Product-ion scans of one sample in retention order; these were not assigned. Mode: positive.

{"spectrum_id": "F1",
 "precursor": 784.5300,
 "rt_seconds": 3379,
 "m_z": [184.0753, 219.1766, 220.1800, 221.1833, 260.1674, 261.1708, 262.1735, 303.1735, 304.1767, 305.1793, 346.1802, 347.1830, 348.1855],
 "I": [40, 100, 74, 17, 37, 34, 9, 17, 15, 5, 18, 20, 8]}

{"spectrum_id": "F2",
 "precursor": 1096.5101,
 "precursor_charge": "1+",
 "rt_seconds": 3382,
 "m_z": [369.1862, 387.1973, 433.1581, 624.2897, 639.3220, 680.3535],
 "I": [11, 4, 11, 10, 3, 100]}

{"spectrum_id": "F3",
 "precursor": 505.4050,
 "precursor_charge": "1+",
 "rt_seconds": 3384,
 "m_z": [283.1320, 307.2975, 333.3047, 433.3230, 445.4347, 449.4269, 450.2067, 451.4080, 477.5152, 487.4594, 488.3172, 489.3494],
 "I": [3, 3, 3, 11, 3, 6, 4, 5, 4, 86, 100, 6]}

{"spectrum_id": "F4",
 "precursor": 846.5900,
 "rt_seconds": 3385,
 "m_z": [217.2669, 218.1946, 219.1814, 220.1821, 311.3804, 346.1848, 347.2450, 547.4568, 549.6930, 563.5856, 564.3936, 565.3751, 575.8724, 577.2582, 632.2289, 633.3991, 688.4863, 689.4917, 727.6196, 745.5573, 773.6748, 783.7439, 790.5782, 801.5264, 811.7573, 827.7428, 828.7102, 829.7542],
 "I": [11, 5, 39, 15, 4, 23, 12, 4, 4, 5, 57, 100, 17, 13, 35, 71, 6, 16, 4, 4, 9, 11, 15, 8, 5, 4, 12, 16]}

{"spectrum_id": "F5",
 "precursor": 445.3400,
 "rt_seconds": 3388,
 "m_z": [81.0489, 83.0706, 85.1116, 139.0984, 141.0821, 148.9225, 166.9780, 195.1502, 287.1226, 289.1009, 305.2017, 307.2122, 388.3376, 389.3011, 426.7062, 427.4160, 429.0806],
 "I": [7, 13, 16, 87, 57, 12, 4, 3, 50, 62, 19, 100, 4, 8, 4, 24, 43]}

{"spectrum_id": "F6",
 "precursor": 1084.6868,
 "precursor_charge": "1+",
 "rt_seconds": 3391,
 "m_z": [309.3676, 312.3428, 464.5306, 557.4417, 575.4807, 657.4725, 666.5684, 668.2923, 669.3341, 679.4456, 705.4768, 767.7659, 768.9215, 897.8098, 911.9180, 949.8213, 971.6149, 972.8112, 990.8915, 1002.3712, 1011.7440, 1028.8268, 1030.2686, 1048.9911, 1049.9475, 1067.0831, 1067.8463, 1068.9952],
 "I": [46, 14, 15, 13, 19, 13, 15, 14, 25, 16, 20, 62, 40, 13, 17, 15, 21, 20, 17, 18, 46, 28, 14, 14, 16, 47, 100, 16]}

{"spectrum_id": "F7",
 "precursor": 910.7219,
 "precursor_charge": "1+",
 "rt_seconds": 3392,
 "m_z": [256.2587, 283.2012, 350.2535, 472.4095, 473.1258, 474.1926, 548.6345, 566.2994, 603.2591, 604.6001, 607.5264, 650.6113, 655.5391, 656.2648, 659.4415, 691.5721, 692.5844, 720.3839, 776.8651, 796.6017, 798.3632, 804.0594, 846.6112, 854.4946, 877.8032, 892.7621, 893.7827, 899.0883],
 "I": [25, 49, 31, 60, 100, 33, 21, 26, 60, 24, 25, 67, 68, 22, 26, 60, 57, 27, 25, 30, 29, 21, 83, 32, 24, 61, 79, 42]}

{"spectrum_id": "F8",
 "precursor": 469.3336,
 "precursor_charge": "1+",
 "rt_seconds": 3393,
 "m_z": [171.1051, 329.1940, 396.3992, 397.4044, 413.1411, 450.5325, 451.4616, 452.3549],
 "I": [3, 100, 5, 5, 9, 3, 55, 4]}

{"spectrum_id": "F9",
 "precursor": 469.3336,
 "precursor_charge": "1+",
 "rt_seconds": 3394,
 "m_z": [171.1081, 329.2188, 397.3612, 413.1541, 451.4454, 452.3589],
 "I": [4, 100, 4, 12, 52, 4]}

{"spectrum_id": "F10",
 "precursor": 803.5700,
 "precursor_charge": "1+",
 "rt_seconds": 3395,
 "m_z": [150.1839, 169.9180, 206.8373, 219.1763, 220.1797, 221.1818, 323.3477, 364.7928, 372.3731, 406.6872, 619.1484, 758.1540],
 "I": [5, 5, 5, 100, 66, 16, 6, 6, 5, 6, 5, 5]}

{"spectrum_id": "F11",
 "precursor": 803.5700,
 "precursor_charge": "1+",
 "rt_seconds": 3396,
 "m_z": [203.0856, 204.0721, 219.1428, 220.1280, 221.1245, 561.1395, 562.2158, 729.6215, 730.5319, 785.6066, 786.5154],
 "I": [5, 4, 100, 72, 16, 4, 4, 5, 12, 17, 43]}

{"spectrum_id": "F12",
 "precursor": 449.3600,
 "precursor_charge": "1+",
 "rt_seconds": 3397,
 "m_z": [83.1191, 85.1223, 86.0849, 100.1189, 141.0944, 142.1319, 143.1045, 150.0673, 151.1569, 167.1469, 168.0289, 169.0593, 185.1447, 192.1419, 289.2547, 290.2158, 291.1791, 297.3399, 307.2612, 308.2441, 309.2235, 323.2310, 337.3211, 393.2527, 413.4956, 430.6995, 431.5175, 432.4737],
 "I": [7, 40, 18, 11, 77, 47, 15, 6, 4, 4, 6, 4, 3, 16, 24, 38, 44, 22, 24, 80, 98, 4, 4, 15, 21, 16, 100, 12]}

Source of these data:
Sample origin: Mus musculus
Acquired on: LTQ Orbitrap Velos
Preparation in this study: Lipid extraction from about 2x10^5 dendritic cells; LC-MS in positive ion mode on an LTQ Orbitrap Velos.
Sample: time: 0 h; method: lipidomics, positive mode, LTQ Orbitrap Velos; treatment: untreated; material: dendritic cells
Study: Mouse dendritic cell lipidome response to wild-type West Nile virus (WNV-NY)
